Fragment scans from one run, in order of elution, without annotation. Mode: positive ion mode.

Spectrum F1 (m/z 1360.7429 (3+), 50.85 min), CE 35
1908.931 | 29
1936.934 | 13
1949.933 | 43
1953.693 | 25
1958.584 | 61
1965.911 | 16
1970.515 | 14
1973.949 | 100
1980.343 | 18
1995.796 | 42

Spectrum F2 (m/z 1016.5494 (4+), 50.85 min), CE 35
970.175 | 18
970.988 | 19
979.887 | 100
988.420 | 18
989.138 | 22
1003.203 | 39
1504.820 | 38
1987.396 | 49
1989.412 | 20
1993.217 | 21

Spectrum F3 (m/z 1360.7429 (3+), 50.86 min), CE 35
1934.122 | 45
1948.175 | 47
1949.978 | 27
1953.796 | 20
1960.543 | 33
1962.000 | 57
1972.322 | 37
1975.820 | 100
1982.344 | 25
1999.208 | 27

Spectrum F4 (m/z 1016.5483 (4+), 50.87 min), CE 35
970.856 | 23
975.484 | 15
979.920 | 100
988.847 | 22
1003.310 | 34
1197.653 | 19
1504.801 | 20
1984.445 | 34
1985.170 | 16
1992.990 | 22

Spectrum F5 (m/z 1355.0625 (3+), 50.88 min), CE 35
1922.364 | 20
1942.788 | 24
1951.393 | 100
1975.466 | 84
1977.345 | 26
1980.313 | 87
1989.072 | 40
1991.734 | 68
1992.454 | 22
1995.989 | 23

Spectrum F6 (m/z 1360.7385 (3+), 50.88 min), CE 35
1928.399 | 100
1965.185 | 45
1970.677 | 50
1972.774 | 69
1981.807 | 79
1982.760 | 48
1984.360 | 61
1987.511 | 79
1996.178 | 46
1999.885 | 63

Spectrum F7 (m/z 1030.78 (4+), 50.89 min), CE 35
865.885 | 53
914.972 | 69
955.613 | 76
988.228 | 68
1072.406 | 62
1215.244 | 36
1219.165 | 100
1219.845 | 47
1298.977 | 38
1984.641 | 86

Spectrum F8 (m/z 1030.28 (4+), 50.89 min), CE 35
1219.195 | 8
1962.070 | 5
1967.957 | 5
1970.828 | 4
1980.924 | 9
1986.380 | 7
1990.415 | 100
1991.906 | 9
1995.904 | 8
1999.694 | 12

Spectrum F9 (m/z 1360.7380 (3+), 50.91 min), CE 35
1930.819 | 23
1937.192 | 61
1939.392 | 26
1955.581 | 100
1968.952 | 17
1979.358 | 16
1981.782 | 23
1988.065 | 26
1990.320 | 14
1991.603 | 90

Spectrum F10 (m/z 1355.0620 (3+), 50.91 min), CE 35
1875.417 | 13
1939.846 | 29
1961.225 | 28
1975.751 | 100
1979.948 | 10
1981.861 | 18
1983.879 | 34
1985.916 | 13
1987.460 | 16
1997.879 | 90

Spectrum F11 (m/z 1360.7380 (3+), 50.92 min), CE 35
1867.863 | 23
1916.912 | 28
1957.119 | 52
1965.730 | 50
1968.270 | 100
1971.279 | 44
1984.665 | 92
1994.000 | 47
1996.167 | 26
1999.049 | 26

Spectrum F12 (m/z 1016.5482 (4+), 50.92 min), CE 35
1895.139 | 100
1933.280 | 37
1957.477 | 34
1961.896 | 41
1967.160 | 57
1978.713 | 75
1989.132 | 28
1995.404 | 54
1996.472 | 39
1999.594 | 97

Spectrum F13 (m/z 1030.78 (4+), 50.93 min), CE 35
955.752 | 41
988.228 | 40
1219.266 | 100
1883.479 | 56
1910.598 | 59
1933.014 | 71
1948.765 | 55
1959.947 | 94
1979.776 | 54
1999.601 | 100

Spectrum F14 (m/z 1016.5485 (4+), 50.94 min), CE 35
979.274 | 33
1932.252 | 41
1968.147 | 19
1971.299 | 27
1972.237 | 50
1987.900 | 25
1991.062 | 50
1993.212 | 28
1994.082 | 100
1997.959 | 19

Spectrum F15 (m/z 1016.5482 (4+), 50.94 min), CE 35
979.453 | 55
1797.593 | 54
1901.408 | 58
1915.232 | 81
1929.934 | 100
1950.315 | 88
1966.183 | 66
1979.045 | 52
1986.620 | 60
1991.985 | 61

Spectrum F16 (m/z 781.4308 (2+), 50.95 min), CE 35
664.319 | 14
688.480 | 75
697.975 | 41
707.002 | 100
874.446 | 87
898.572 | 18
1011.635 | 44
1084.620 | 11
1139.715 | 47
1226.782 | 19

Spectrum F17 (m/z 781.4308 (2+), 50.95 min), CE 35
688.454 | 50
689.458 | 18
698.132 | 43
707.142 | 100
874.466 | 55
875.495 | 18
1011.589 | 28
1139.780 | 31
1140.683 | 17
1226.691 | 17

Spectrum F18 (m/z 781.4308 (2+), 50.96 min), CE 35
688.456 | 65
689.504 | 27
698.193 | 42
707.228 | 100
874.429 | 55
875.510 | 26
1011.613 | 29
1012.712 | 16
1139.689 | 27
1140.722 | 21

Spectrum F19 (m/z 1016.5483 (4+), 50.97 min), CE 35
979.299 | 31
1895.110 | 44
1940.053 | 32
1972.807 | 44
1975.602 | 95
1986.408 | 37
1987.833 | 40
1989.837 | 32
1993.452 | 100
1999.550 | 46

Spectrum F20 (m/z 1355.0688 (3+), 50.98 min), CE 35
1339.720 | 40
1503.834 | 21
1797.345 | 19
1902.224 | 32
1950.938 | 38
1953.925 | 20
1979.815 | 75
1987.349 | 44
1991.038 | 100
1997.554 | 28

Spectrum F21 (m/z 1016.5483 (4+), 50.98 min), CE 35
1823.877 | 23
1884.697 | 91
1952.083 | 21
1957.334 | 30
1968.924 | 32
1970.841 | 100
1974.271 | 60
1990.802 | 53
1993.193 | 23
1996.042 | 50

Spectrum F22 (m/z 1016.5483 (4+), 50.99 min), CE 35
1912.178 | 74
1952.896 | 64
1959.552 | 75
1967.305 | 59
1974.016 | 40
1976.489 | 44
1979.390 | 48
1982.520 | 77
1988.820 | 100
1993.939 | 57

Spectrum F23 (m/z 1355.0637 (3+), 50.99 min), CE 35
1320.887 | 58
1339.590 | 72
1473.834 | 69
1861.119 | 59
1918.886 | 59
1935.784 | 56
1972.666 | 100
1988.776 | 63
1994.842 | 74
1999.483 | 99

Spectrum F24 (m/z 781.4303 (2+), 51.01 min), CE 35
551.327 | 13
688.434 | 87
692.968 | 11
698.174 | 36
706.934 | 100
874.411 | 83
898.573 | 16
1011.589 | 40
1139.659 | 40
1226.742 | 20

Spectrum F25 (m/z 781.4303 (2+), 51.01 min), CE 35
688.453 | 53
689.488 | 18
698.204 | 38
707.136 | 100
874.486 | 64
875.506 | 18
1011.621 | 23
1139.671 | 29
1140.675 | 14
1226.668 | 14

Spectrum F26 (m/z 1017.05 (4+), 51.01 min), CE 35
1871.267 | 14
1931.440 | 38
1935.896 | 12
1943.704 | 13
1967.373 | 27
1975.371 | 15
1977.525 | 31
1978.563 | 13
1992.505 | 100
1996.924 | 51

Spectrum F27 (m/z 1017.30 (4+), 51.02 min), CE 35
979.528 | 26
1920.576 | 61
1935.569 | 32
1940.323 | 28
1953.889 | 27
1955.559 | 45
1958.766 | 100
1970.348 | 27
1987.508 | 27
1996.120 | 53

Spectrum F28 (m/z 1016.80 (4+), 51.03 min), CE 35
1810.567 | 48
1906.052 | 100
1923.417 | 27
1934.294 | 31
1954.789 | 58
1963.310 | 27
1965.548 | 62
1979.540 | 53
1986.961 | 66
1988.290 | 36

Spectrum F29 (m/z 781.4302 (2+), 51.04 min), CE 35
551.234 | 11
688.440 | 74
692.961 | 11
697.949 | 39
706.966 | 100
874.431 | 86
898.597 | 17
1011.728 | 38
1139.722 | 47
1226.715 | 14

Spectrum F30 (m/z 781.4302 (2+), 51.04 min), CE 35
688.481 | 62
689.469 | 19
698.176 | 47
707.192 | 100
874.463 | 61
875.489 | 19
1011.628 | 26
1012.728 | 13
1139.736 | 29
1226.739 | 16

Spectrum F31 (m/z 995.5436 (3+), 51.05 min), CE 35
653.509 | 30
960.363 | 45
1915.446 | 31
1958.405 | 29
1959.020 | 46
1969.114 | 39
1981.150 | 33
1987.157 | 26
1991.193 | 74
1999.311 | 100

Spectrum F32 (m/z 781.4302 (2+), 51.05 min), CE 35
688.430 | 100
689.446 | 47
697.962 | 46
698.679 | 46
706.993 | 96
707.617 | 89
874.461 | 94
875.459 | 51
1011.656 | 40
1139.704 | 48

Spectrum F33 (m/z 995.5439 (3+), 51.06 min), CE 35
653.416 | 69
843.003 | 58
960.558 | 100
1032.571 | 43
1114.050 | 32
1166.594 | 75
1300.660 | 77
1949.484 | 61
1987.659 | 33
1994.491 | 75

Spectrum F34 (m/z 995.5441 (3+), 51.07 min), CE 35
653.390 | 55
843.042 | 38
960.527 | 100
1032.741 | 41
1114.106 | 40
1166.610 | 60
1300.631 | 60
1960.906 | 40
1974.031 | 55
1993.478 | 71

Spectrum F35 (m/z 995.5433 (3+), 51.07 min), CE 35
653.382 | 44
842.935 | 54
960.476 | 100
1032.670 | 36
1114.186 | 31
1166.574 | 46
1300.626 | 67
1982.246 | 37
1985.592 | 27
1987.962 | 26

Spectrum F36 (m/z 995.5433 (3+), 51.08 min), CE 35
653.349 | 52
842.924 | 40
843.564 | 22
960.615 | 100
1032.582 | 32
1114.301 | 34
1166.572 | 41
1167.260 | 24
1300.681 | 48
1986.530 | 23

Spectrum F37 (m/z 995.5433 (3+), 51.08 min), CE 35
1858.500 | 12
1933.737 | 9
1945.155 | 14
1982.857 | 10
1984.845 | 14
1985.912 | 29
1987.573 | 100
1993.553 | 10
1994.715 | 35
1998.963 | 29

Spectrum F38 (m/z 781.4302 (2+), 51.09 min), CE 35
688.471 | 57
689.479 | 22
698.178 | 36
707.206 | 100
708.153 | 11
874.452 | 42
875.459 | 26
1011.677 | 21
1139.648 | 22
1140.768 | 20

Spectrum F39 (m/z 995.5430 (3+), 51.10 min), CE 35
1812.141 | 67
1952.256 | 51
1969.874 | 67
1972.396 | 91
1976.779 | 70
1977.659 | 56
1986.632 | 55
1988.856 | 59
1991.005 | 66
1998.303 | 100

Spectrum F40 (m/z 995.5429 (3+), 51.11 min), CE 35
653.339 | 51
843.094 | 77
960.477 | 100
1032.623 | 38
1166.565 | 52
1300.695 | 60
1979.102 | 30
1980.421 | 51
1983.499 | 31
1994.890 | 28

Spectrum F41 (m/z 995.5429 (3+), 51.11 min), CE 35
1890.528 | 30
1905.488 | 39
1932.800 | 45
1936.135 | 19
1951.119 | 100
1960.649 | 21
1963.773 | 22
1971.114 | 48
1990.300 | 16
1998.136 | 26

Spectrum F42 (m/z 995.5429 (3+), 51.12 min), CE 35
653.405 | 63
843.129 | 65
960.630 | 100
1032.622 | 39
1114.020 | 23
1114.760 | 17
1166.744 | 63
1300.704 | 53
1301.722 | 16
1995.502 | 12

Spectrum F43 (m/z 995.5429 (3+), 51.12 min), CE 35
653.381 | 43
843.345 | 49
960.976 | 100
1114.649 | 39
1167.225 | 64
1905.173 | 38
1973.497 | 28
1983.134 | 37
1992.390 | 45
1998.974 | 49

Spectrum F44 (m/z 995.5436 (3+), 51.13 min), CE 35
1896.619 | 32
1936.729 | 51
1969.516 | 100
1970.956 | 21
1977.131 | 36
1980.119 | 22
1980.894 | 19
1989.321 | 28
1990.763 | 16
1999.681 | 20

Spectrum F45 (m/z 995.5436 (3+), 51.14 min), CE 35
653.397 | 49
843.134 | 78
960.610 | 100
1032.599 | 36
1114.265 | 40
1166.742 | 60
1195.606 | 12
1300.694 | 65
1301.823 | 17
1969.967 | 16

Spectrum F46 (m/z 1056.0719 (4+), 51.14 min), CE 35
1876.772 | 14
1909.528 | 37
1919.999 | 16
1934.278 | 100
1971.900 | 20
1984.260 | 32
1988.367 | 62
1990.516 | 30
1992.283 | 31
1998.712 | 36

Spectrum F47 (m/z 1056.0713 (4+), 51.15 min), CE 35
1878.739 | 51
1887.518 | 44
1898.576 | 72
1905.638 | 66
1916.147 | 42
1931.689 | 88
1964.509 | 42
1969.299 | 92
1992.454 | 43
1995.757 | 100

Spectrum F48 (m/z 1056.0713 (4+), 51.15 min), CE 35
1902.533 | 42
1907.045 | 100
1941.383 | 44
1963.794 | 41
1969.905 | 90
1970.696 | 28
1980.805 | 34
1990.352 | 30
1993.474 | 37
1999.616 | 41

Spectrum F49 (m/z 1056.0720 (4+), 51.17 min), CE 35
1890.194 | 68
1906.072 | 85
1907.771 | 64
1924.627 | 100
1939.984 | 42
1945.276 | 85
1961.356 | 53
1979.372 | 46
1980.054 | 42
1998.324 | 87

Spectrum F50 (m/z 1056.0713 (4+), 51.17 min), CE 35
1860.607 | 27
1941.938 | 34
1944.436 | 51
1964.275 | 46
1968.116 | 27
1969.074 | 74
1985.763 | 100
1989.467 | 52
1996.984 | 71
1998.840 | 49

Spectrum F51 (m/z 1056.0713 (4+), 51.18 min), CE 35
1865.329 | 25
1938.093 | 76
1970.427 | 27
1971.565 | 100
1972.390 | 29
1973.018 | 31
1979.837 | 24
1983.262 | 28
1996.791 | 57
1998.915 | 69

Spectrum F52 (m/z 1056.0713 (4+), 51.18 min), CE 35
583.507 | 85
827.547 | 49
1182.444 | 54
1794.460 | 81
1902.386 | 71
1932.844 | 97
1974.145 | 50
1975.723 | 100
1984.051 | 88
1989.878 | 89

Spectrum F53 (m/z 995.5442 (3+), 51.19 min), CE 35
653.420 | 39
843.671 | 54
960.969 | 100
1032.613 | 24
1114.436 | 24
1167.394 | 57
1300.643 | 25
1301.641 | 35
1988.724 | 57
1998.838 | 60

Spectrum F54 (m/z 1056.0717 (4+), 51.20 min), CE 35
1842.247 | 72
1913.553 | 100
1933.710 | 72
1938.663 | 44
1949.011 | 72
1950.135 | 43
1971.305 | 83
1975.101 | 44
1990.990 | 57
1992.263 | 69

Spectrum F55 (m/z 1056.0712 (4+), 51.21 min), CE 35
1973.146 | 6
1980.737 | 6
1985.448 | 10
1986.749 | 40
1988.138 | 36
1990.059 | 6
1993.436 | 7
1995.443 | 100
1997.198 | 7
1998.418 | 7

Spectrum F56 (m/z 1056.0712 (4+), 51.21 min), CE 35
1947.905 | 25
1950.462 | 23
1958.724 | 23
1969.210 | 58
1984.182 | 36
1988.338 | 28
1989.032 | 21
1995.123 | 100
1996.176 | 69
1998.302 | 76

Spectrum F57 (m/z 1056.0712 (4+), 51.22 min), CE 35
1905.211 | 23
1928.889 | 73
1938.826 | 42
1953.953 | 12
1971.376 | 36
1984.919 | 10
1987.102 | 46
1992.472 | 18
1997.557 | 73
1998.216 | 100

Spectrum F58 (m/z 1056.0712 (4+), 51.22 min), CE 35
1890.946 | 41
1923.613 | 39
1934.945 | 76
1943.008 | 100
1950.793 | 39
1955.930 | 70
1958.974 | 40
1960.263 | 67
1986.123 | 54
1994.160 | 45

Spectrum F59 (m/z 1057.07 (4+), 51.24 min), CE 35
1132.604 | 20
1182.890 | 17
1927.917 | 24
1945.063 | 37
1956.918 | 20
1974.273 | 14
1975.192 | 23
1986.670 | 14
1997.979 | 100
1999.161 | 74

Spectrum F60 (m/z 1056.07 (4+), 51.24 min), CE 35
1897.040 | 59
1936.498 | 37
1949.213 | 58
1957.714 | 30
1961.111 | 42
1963.556 | 65
1986.954 | 42
1987.994 | 88
1993.486 | 30
1994.917 | 100

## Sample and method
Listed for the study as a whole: food metagenome, blank sample
Instrument: LTQ-FT (Thermo Fisher Scientific)
Sample: organism: food metagenome; food: Yogurt
Project: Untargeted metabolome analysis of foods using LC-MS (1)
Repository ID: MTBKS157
